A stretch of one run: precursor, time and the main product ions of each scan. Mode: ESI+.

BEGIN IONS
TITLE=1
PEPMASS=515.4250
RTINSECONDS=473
99.074 58
108.046 56
121.099 60
142.078 72
163.112 56
167.219 58
187.099 57
209.115 61
219.197 63
231.132 66
233.115 999
234.118 194
261.145 322
262.172 78
263.126 96
279.202 55
362.237 57
486.349 65
507.608 57
513.382 56
513.526 65
515.432 58
END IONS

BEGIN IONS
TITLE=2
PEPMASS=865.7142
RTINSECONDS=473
197.133 376
203.176 390
228.007 363
287.992 363
301.198 500
345.201 390
366.138 452
399.330 370
474.281 376
477.354 999
478.378 493
493.276 370
531.351 452
569.328 411
569.359 616
645.525 383
681.431 376
753.759 383
820.296 424
862.587 376
863.534 568
863.593 842
END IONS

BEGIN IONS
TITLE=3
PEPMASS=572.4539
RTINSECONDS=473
91.052 278
97.065 283
133.071 283
174.092 267
175.114 288
202.124 978
248.124 999
249.123 315
291.154 406
303.153 267
315.154 630
317.167 673
318.169 331
319.136 262
319.185 716
400.241 636
459.215 262
460.269 615
461.269 353
512.376 395
529.378 288
570.368 326
END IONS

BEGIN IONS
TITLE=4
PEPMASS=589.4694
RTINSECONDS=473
107.088 128
111.073 120
139.081 118
163.144 144
179.070 116
179.144 111
203.120 142
243.187 120
249.143 125
260.192 118
265.108 173
284.191 125
315.208 113
331.150 205
333.166 999
335.178 164
336.225 130
445.330 144
517.401 144
543.985 113
559.304 140
587.427 267
END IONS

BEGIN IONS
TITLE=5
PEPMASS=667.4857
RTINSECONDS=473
104.994 80
119.006 70
177.017 55
329.177 57
341.059 56
344.243 56
354.234 59
379.248 56
407.285 61
408.237 72
420.208 60
499.260 57
599.430 999
600.428 313
601.434 100
621.410 125
622.413 64
623.436 79
635.415 56
663.461 76
664.491 197
665.487 380
END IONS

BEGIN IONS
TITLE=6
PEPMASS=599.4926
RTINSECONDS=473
110.002 265
181.053 292
215.098 265
233.116 335
259.093 265
261.112 259
275.164 356
317.164 502
343.246 297
345.206 573
346.205 416
361.186 259
368.227 254
375.320 389
393.305 281
396.387 254
441.339 270
473.342 308
502.367 292
514.874 254
597.428 999
599.491 405
END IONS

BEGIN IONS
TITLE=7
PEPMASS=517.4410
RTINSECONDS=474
76.887 38
105.069 41
109.072 46
109.104 42
115.003 36
119.088 38
120.089 36
128.067 43
130.079 42
142.083 47
145.107 45
161.140 34
195.034 34
231.280 35
233.115 288
234.118 55
261.147 999
262.150 64
265.003 35
303.240 35
358.704 34
515.373 88
END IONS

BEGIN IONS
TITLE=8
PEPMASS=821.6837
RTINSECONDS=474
151.093 253
189.046 253
193.054 258
211.092 394
233.147 267
235.132 258
243.212 267
385.231 281
461.264 253
477.352 385
486.353 328
561.385 286
569.358 253
577.428 314
668.420 309
744.529 258
817.525 478
817.568 478
818.527 638
818.563 450
818.620 281
819.564 999
END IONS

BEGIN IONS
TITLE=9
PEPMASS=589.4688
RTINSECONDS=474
219.133 177
235.128 187
261.157 353
277.758 177
307.188 465
317.170 191
326.248 209
331.146 429
333.169 999
334.164 472
335.185 386
335.226 260
337.233 260
378.288 191
464.134 231
481.930 177
518.387 342
545.229 184
545.424 310
547.400 173
587.395 652
587.430 569
END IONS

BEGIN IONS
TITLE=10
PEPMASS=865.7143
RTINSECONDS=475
90.979 304
95.091 326
152.070 282
165.115 309
190.015 320
233.086 298
263.181 287
268.159 298
365.120 315
372.210 326
441.359 315
471.245 287
491.375 293
569.341 668
707.474 309
722.516 315
776.327 304
831.605 337
861.623 320
862.605 767
863.517 342
863.592 999
END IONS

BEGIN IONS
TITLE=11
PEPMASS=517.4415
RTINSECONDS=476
101.967 21
109.068 20
112.997 20
119.081 32
145.100 30
164.111 30
205.168 22
233.117 80
235.123 21
239.804 28
242.159 20
261.147 999
262.151 167
262.189 21
263.130 26
263.194 25
441.380 24
514.392 27
515.379 32
END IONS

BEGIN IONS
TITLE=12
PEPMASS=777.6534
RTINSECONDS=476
158.966 202
197.075 119
249.121 119
279.232 121
292.165 134
338.344 141
362.196 119
365.150 128
443.354 128
447.353 132
450.783 128
517.386 141
519.285 226
523.321 137
561.432 132
591.415 121
751.262 125
773.529 175
773.547 213
774.172 128
774.545 175
775.540 999
END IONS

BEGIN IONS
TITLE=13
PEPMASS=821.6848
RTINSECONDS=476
133.097 335
179.113 335
216.100 361
222.151 342
226.951 355
279.155 335
431.262 375
479.360 342
485.345 361
499.141 447
563.342 414
593.876 368
609.440 355
668.415 361
759.536 414
800.869 394
804.717 355
817.593 742
818.569 999
819.580 986
819.826 394
820.077 565
END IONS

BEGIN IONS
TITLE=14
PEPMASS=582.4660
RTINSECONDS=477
579.428 964
580.386 817
580.429 999
END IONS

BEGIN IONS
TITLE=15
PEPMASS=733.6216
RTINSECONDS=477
142.935 402
158.963 517
175.075 467
178.148 410
217.094 410
223.086 395
233.072 525
272.911 474
313.268 474
402.236 481
451.223 438
457.687 388
492.377 388
503.290 503
547.395 611
649.477 402
685.269 424
712.509 481
724.518 438
729.528 690
730.528 467
731.507 999
END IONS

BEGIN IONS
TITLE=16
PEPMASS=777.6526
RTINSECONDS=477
124.999 197
125.099 197
149.098 204
155.086 255
226.954 347
233.092 201
249.105 289
297.196 193
301.210 208
365.141 320
385.223 220
463.320 220
465.316 262
521.303 197
593.454 204
618.461 193
635.465 220
703.488 204
773.516 532
774.518 636
775.538 999
776.035 339
END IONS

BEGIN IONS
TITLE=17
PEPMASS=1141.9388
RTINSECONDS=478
156.944 482
226.950 428
265.959 535
353.065 464
362.929 999
401.089 446
473.714 517
573.430 678
589.418 526
590.418 571
613.378 464
615.412 553
633.464 437
677.413 464
679.474 482
718.296 517
815.502 464
837.559 500
1025.572 491
1103.038 473
1139.798 526
1139.997 500
END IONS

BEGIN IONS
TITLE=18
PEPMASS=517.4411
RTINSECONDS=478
60.040 37
78.877 34
161.129 27
164.109 32
185.885 29
201.008 27
208.144 31
208.879 29
235.131 48
241.145 32
249.140 31
261.145 999
262.149 164
263.159 96
275.169 30
363.294 42
375.254 28
441.367 32
449.336 37
459.386 29
475.367 39
515.363 37
END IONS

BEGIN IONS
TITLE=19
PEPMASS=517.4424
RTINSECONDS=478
109.107 24
117.102 26
145.107 20
152.058 23
217.100 22
235.131 35
261.146 999
262.148 205
263.163 72
267.160 27
275.157 20
361.290 23
391.312 25
419.076 23
433.411 20
515.375 71
515.438 23
END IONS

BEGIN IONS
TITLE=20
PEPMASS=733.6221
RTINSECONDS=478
48.924 358
60.027 351
121.110 392
123.046 392
265.960 392
303.160 365
347.261 446
349.177 365
377.207 358
377.241 500
434.256 351
447.286 615
510.125 358
523.383 405
621.449 344
689.458 351
699.475 344
729.502 365
730.525 999
731.478 453
731.524 722
731.592 453
END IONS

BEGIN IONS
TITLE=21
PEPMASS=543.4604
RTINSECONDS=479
97.071 72
99.084 80
109.099 98
111.079 85
122.066 78
146.138 78
163.066 86
163.108 129
164.122 81
215.135 73
261.146 999
262.151 178
262.852 78
263.156 85
269.111 109
281.306 78
289.141 86
289.186 99
313.199 73
479.388 73
527.284 90
541.419 75
END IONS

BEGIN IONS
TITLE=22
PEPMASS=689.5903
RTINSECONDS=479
183.106 201
213.110 191
249.115 208
249.154 194
261.114 194
277.218 191
279.109 223
291.159 230
331.189 216
349.198 316
361.238 834
362.233 252
395.378 191
403.251 212
419.232 205
420.258 201
448.342 248
473.788 194
517.377 255
686.503 216
687.479 999
687.558 298
END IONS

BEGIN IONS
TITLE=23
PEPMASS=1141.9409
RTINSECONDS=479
142.937 566
158.962 886
205.077 556
226.951 649
239.093 649
239.123 598
274.148 608
319.175 505
362.928 906
375.227 526
451.286 855
489.340 670
552.356 577
567.408 505
576.439 659
597.404 628
615.476 608
689.372 608
896.271 566
971.578 526
1138.737 566
1139.798 999
END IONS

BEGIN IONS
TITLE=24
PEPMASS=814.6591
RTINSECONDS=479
133.152 482
227.961 508
251.083 508
307.155 491
345.750 508
373.165 500
380.251 544
381.235 526
401.184 464
416.215 491
488.012 464
501.302 464
513.310 526
561.333 678
573.411 526
653.451 500
747.546 883
806.579 500
810.600 669
811.583 847
812.542 500
812.574 999
END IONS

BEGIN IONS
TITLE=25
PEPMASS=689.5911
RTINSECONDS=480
158.968 198
221.790 202
226.950 223
267.120 382
349.194 281
353.230 234
361.234 999
417.231 339
419.226 242
433.215 418
434.212 314
435.233 263
477.375 288
573.425 234
621.404 296
645.499 234
667.383 202
686.406 263
686.502 220
686.876 202
687.483 436
687.619 202
END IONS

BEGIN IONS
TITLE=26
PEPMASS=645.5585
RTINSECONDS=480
112.992 190
158.972 190
249.169 208
273.145 231
292.199 194
303.157 326
305.168 201
333.208 201
347.223 223
348.227 190
349.276 219
363.220 282
389.245 205
430.301 190
443.296 333
534.387 198
573.393 198
630.044 231
638.141 278
642.490 289
642.811 208
643.469 999
END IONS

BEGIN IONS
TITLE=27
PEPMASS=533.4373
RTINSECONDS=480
115.056 372
162.942 303
187.807 317
209.118 310
239.084 317
249.105 848
249.139 441
277.139 999
289.787 303
321.125 324
330.067 303
350.682 303
385.017 303
434.365 324
455.771 352
467.366 310
495.372 324
513.013 324
515.322 338
528.432 317
531.371 599
531.393 648
END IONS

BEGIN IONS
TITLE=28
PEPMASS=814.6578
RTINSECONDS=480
158.967 735
173.157 481
262.243 481
275.216 500
336.153 500
349.209 518
476.337 490
477.347 660
477.392 481
505.287 481
513.360 509
519.343 556
533.389 481
584.878 547
616.333 566
628.368 556
632.732 537
782.529 537
810.548 716
811.578 999
812.500 547
812.565 829
END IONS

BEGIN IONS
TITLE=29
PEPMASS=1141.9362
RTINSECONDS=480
164.923 373
226.953 950
252.874 352
265.971 394
266.144 359
294.126 366
294.942 359
311.239 352
362.928 387
370.099 373
435.277 359
445.253 352
543.398 535
589.416 429
629.402 366
633.420 577
633.450 507
686.473 359
738.709 387
756.367 366
1073.684 464
1139.798 999
END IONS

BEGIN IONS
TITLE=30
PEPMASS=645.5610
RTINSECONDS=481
210.925 242
235.058 233
235.766 297
247.114 283
261.143 347
297.118 242
329.197 292
335.186 246
347.218 693
348.230 333
364.212 233
365.169 260
375.228 242
391.259 670
393.209 342
457.407 260
464.545 246
472.063 237
506.356 237
641.098 242
642.451 575
643.463 999
END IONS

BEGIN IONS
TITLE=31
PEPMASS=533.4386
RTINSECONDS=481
127.033 475
156.131 524
171.065 446
223.129 902
226.955 427
249.106 805
250.107 534
251.141 456
257.116 456
275.130 640
280.160 446
281.289 417
289.171 427
295.177 427
298.717 456
319.222 495
329.240 417
336.178 446
402.277 437
489.072 437
489.389 485
531.370 999
END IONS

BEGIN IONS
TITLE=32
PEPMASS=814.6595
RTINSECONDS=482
189.130 724
244.172 540
308.158 632
317.097 540
365.133 877
381.236 591
389.199 591
477.352 530
509.704 693
533.378 938
563.432 550
662.439 550
716.460 642
761.445 826
779.500 571
810.069 612
810.557 622
811.570 938
812.182 663
812.524 999
812.590 928
812.948 754
END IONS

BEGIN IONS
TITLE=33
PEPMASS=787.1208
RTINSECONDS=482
190.040 198
196.994 191
226.954 227
245.139 263
319.181 206
351.174 234
365.143 267
458.326 220
533.363 209
566.917 195
568.380 187
664.365 206
679.491 191
691.547 187
717.460 220
758.310 195
780.005 213
783.527 202
783.599 325
784.540 426
784.571 325
785.555 999
END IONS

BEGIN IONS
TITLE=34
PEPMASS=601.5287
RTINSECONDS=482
142.940 215
169.215 220
207.067 236
226.949 269
263.084 228
277.132 240
319.157 228
322.166 220
333.164 340
343.956 261
345.204 564
345.259 224
347.253 220
437.786 236
482.510 236
533.382 303
534.396 228
557.425 232
598.123 228
598.436 240
599.444 999
599.958 361
END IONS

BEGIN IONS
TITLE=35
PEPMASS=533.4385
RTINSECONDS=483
128.945 398
166.146 398
215.107 353
219.778 383
228.152 436
249.112 736
276.134 443
277.126 368
327.251 398
335.187 383
359.676 413
370.432 338
402.799 361
404.713 346
425.138 376
429.273 353
431.488 361
435.906 436
449.292 834
469.357 346
524.334 338
531.369 999
END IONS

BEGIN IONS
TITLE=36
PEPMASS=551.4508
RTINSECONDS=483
163.117 353
169.047 261
239.125 790
239.157 274
291.156 274
295.157 509
298.336 268
313.322 320
329.192 274
371.236 268
373.261 261
451.087 340
481.253 320
507.272 268
509.308 268
526.590 281
531.362 320
547.246 418
547.421 340
548.370 294
549.337 333
549.405 999
END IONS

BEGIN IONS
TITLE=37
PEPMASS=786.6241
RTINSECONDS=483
119.971 245
166.000 240
219.937 240
238.140 245
242.917 240
319.190 306
335.183 259
357.172 245
365.136 481
371.159 269
389.279 259
447.244 245
447.309 264
533.379 419
557.382 316
563.351 278
721.491 264
758.029 269
761.192 245
782.578 302
783.555 999
784.544 518
END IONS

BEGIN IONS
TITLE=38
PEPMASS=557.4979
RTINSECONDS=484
119.090 389
123.121 381
147.048 381
153.129 465
192.932 458
205.123 412
293.131 427
299.163 496
301.074 404
301.142 999
303.155 496
305.187 595
319.186 435
321.260 389
364.835 427
383.711 412
417.242 465
459.749 450
471.851 397
546.372 389
554.398 580
555.420 725
END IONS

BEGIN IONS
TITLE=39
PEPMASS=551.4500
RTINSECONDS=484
93.073 194
99.048 194
112.052 207
119.086 194
171.106 220
179.110 194
205.194 194
223.136 207
239.084 194
239.122 624
261.149 211
262.249 198
270.267 202
271.147 220
293.202 198
295.153 310
314.284 215
374.665 194
415.311 211
487.402 194
549.328 224
549.412 999
END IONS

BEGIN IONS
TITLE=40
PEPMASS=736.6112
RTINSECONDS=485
133.102 335
185.042 727
226.952 318
233.076 427
248.757 300
320.257 485
356.778 306
379.190 312
401.224 294
429.018 323
477.231 300
482.311 999
483.310 641
577.767 306
583.263 294
660.470 294
663.456 387
719.517 381
732.496 427
733.490 854
733.529 416
734.514 364
END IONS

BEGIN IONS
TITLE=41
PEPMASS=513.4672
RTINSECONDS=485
132.982 659
170.093 381
197.111 391
225.896 412
231.141 453
234.119 515
235.131 484
267.115 433
294.136 577
297.357 546
311.186 391
345.403 484
421.314 402
432.138 402
441.347 391
443.316 999
447.343 433
497.410 464
509.165 391
511.240 443
511.397 979
511.466 515
END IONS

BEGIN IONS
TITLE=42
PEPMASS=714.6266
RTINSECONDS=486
107.087 91
111.117 72
199.048 41
233.227 56
250.258 50
262.253 999
263.257 176
272.259 54
280.263 168
433.218 50
442.318 44
444.326 46
457.249 46
459.227 46
504.477 60
516.475 127
518.487 42
534.489 69
535.485 60
632.936 44
711.527 60
712.526 46
END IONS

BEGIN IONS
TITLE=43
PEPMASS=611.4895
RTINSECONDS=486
91.054 170
225.152 161
252.087 173
301.179 164
305.251 180
355.186 222
357.203 186
359.187 177
365.133 382
433.316 270
442.322 212
456.990 177
478.357 161
541.415 164
545.386 177
607.429 196
608.453 504
608.751 723
609.086 999
609.364 283
609.424 533
609.763 347
END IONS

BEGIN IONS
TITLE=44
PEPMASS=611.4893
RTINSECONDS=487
122.962 147
158.961 164
173.162 158
244.140 170
265.972 161
267.158 232
272.195 156
285.164 141
331.207 141
416.327 144
477.367 212
577.374 167
577.585 161
603.802 176
608.431 238
608.447 283
608.751 846
608.823 181
609.082 852
609.364 207
609.420 999
609.755 458
END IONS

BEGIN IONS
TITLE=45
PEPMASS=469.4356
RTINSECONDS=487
93.073 500
132.080 317
151.140 341
242.282 426
252.867 475
265.702 646
268.090 378
271.248 475
280.206 378
293.035 414
335.176 378
336.261 390
340.362 463
358.187 573
365.864 561
405.289 463
457.367 390
463.760 561
466.037 597
466.200 475
467.317 536
467.363 999
END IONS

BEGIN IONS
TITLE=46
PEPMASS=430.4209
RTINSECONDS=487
95.086 714
105.069 458
106.074 448
107.085 448
119.090 428
121.102 472
123.120 448
125.057 448
129.069 551
159.082 585
159.119 561
161.092 595
163.113 408
173.131 408
175.109 413
183.110 394
199.143 497
207.135 453
211.150 487
253.195 645
393.351 669
411.360 999
END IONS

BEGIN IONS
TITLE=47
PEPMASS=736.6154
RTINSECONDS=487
123.075 449
207.102 408
209.122 474
252.127 466
261.142 416
263.119 408
281.095 408
283.163 591
323.148 466
334.172 441
348.183 458
380.259 408
390.306 441
433.291 708
482.298 607
491.367 408
700.979 433
732.539 699
732.992 466
733.506 999
734.504 807
734.525 965
END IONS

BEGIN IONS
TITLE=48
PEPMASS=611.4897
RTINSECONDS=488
608.436 205
608.748 837
609.091 999
609.197 174
609.417 691
609.760 358
END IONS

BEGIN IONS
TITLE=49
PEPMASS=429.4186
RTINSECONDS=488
93.073 344
95.086 286
97.065 341
107.053 323
107.086 308
119.086 480
133.101 286
147.122 369
157.100 594
159.118 784
161.096 351
173.130 394
175.111 695
189.159 314
199.147 323
211.144 341
369.321 292
393.351 320
394.354 391
411.362 999
412.367 351
426.365 298
END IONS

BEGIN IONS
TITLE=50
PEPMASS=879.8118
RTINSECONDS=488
201.087 33
315.120 34
373.165 63
377.290 36
419.291 50
424.208 36
437.189 36
451.354 999
452.356 353
469.362 79
470.370 118
580.384 40
599.430 52
601.432 40
604.462 34
627.392 34
808.595 50
875.626 53
875.831 33
876.620 60
877.590 45
877.637 55
END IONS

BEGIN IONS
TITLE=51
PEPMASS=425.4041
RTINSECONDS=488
95.088 547
105.080 387
119.080 401
128.061 408
143.085 649
146.073 343
147.094 357
159.144 350
160.094 401
171.127 372
173.130 795
181.117 649
183.126 467
201.129 365
211.145 394
215.144 773
267.209 437
273.154 401
275.281 445
389.763 474
411.364 999
415.213 357
END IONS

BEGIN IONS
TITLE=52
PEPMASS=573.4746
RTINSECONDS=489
141.091 22
142.085 22
235.098 30
252.914 25
291.145 36
315.155 56
316.211 22
316.342 24
317.171 999
318.178 242
319.177 40
501.399 20
503.396 21
506.435 21
570.418 35
571.396 66
571.443 38
571.875 22
END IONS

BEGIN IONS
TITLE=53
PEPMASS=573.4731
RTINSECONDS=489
142.949 22
316.284 28
317.199 999
318.200 155
319.210 41
571.454 37
571.501 36
END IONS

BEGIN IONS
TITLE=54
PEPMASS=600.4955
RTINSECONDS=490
115.119 167
117.100 150
173.168 390
174.168 201
185.158 206
214.176 201
231.218 221
315.195 169
317.200 656
318.204 152
343.205 186
343.254 139
345.231 999
346.237 309
369.291 161
427.333 264
429.320 227
561.446 214
597.456 169
597.497 279
598.524 159
600.498 208
END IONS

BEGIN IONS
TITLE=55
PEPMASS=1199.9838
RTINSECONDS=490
158.975 291
159.137 297
190.802 274
249.170 286
267.137 268
285.161 357
362.956 291
391.935 274
428.250 280
447.945 274
469.956 440
477.380 268
480.303 321
491.432 333
563.492 274
611.987 321
631.453 321
854.612 274
1153.006 327
1196.829 297
1197.932 999
1198.059 274
END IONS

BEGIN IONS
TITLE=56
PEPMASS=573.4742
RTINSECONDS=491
291.178 21
317.199 999
318.202 204
319.210 67
571.458 35
571.478 32
END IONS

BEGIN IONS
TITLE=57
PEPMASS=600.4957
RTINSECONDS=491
168.211 75
173.168 453
174.154 81
185.154 86
228.765 81
233.098 85
311.233 81
315.185 79
317.198 999
318.203 192
333.192 90
333.215 77
343.258 93
345.232 497
346.239 246
371.267 104
429.322 78
533.423 83
597.467 94
597.478 191
597.499 101
598.493 125
END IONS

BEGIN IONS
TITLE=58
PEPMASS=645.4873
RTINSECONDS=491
158.992 67
229.184 71
291.181 97
318.202 96
347.251 116
361.269 80
365.167 104
389.255 74
391.242 92
443.350 131
491.419 70
533.474 67
574.462 92
575.464 84
611.473 999
611.558 126
611.977 674
612.480 555
612.983 84
615.984 68
642.498 97
643.508 474
END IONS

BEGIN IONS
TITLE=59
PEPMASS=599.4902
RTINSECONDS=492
167.146 65
173.171 100
193.161 80
231.222 106
300.191 66
303.179 76
315.175 112
316.961 85
317.200 999
318.202 229
345.231 166
346.272 66
369.298 126
371.274 78
427.334 66
443.383 74
574.460 77
575.076 72
586.448 69
596.949 100
596.961 129
597.473 296
END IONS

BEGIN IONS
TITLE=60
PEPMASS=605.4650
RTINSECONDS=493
95.940 143
179.085 244
197.992 143
207.082 160
213.116 140
225.098 416
226.970 175
248.126 133
249.136 241
317.191 165
320.213 160
333.194 229
347.238 187
493.317 187
493.325 177
494.316 145
535.422 135
537.446 162
546.436 145
602.495 212
603.475 362
605.458 999
END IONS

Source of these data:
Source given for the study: LapTop
Acquired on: maXis
Study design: 47 runs from 96-well plate positions, measured on a maXis instrument.
Project: LapTop v2
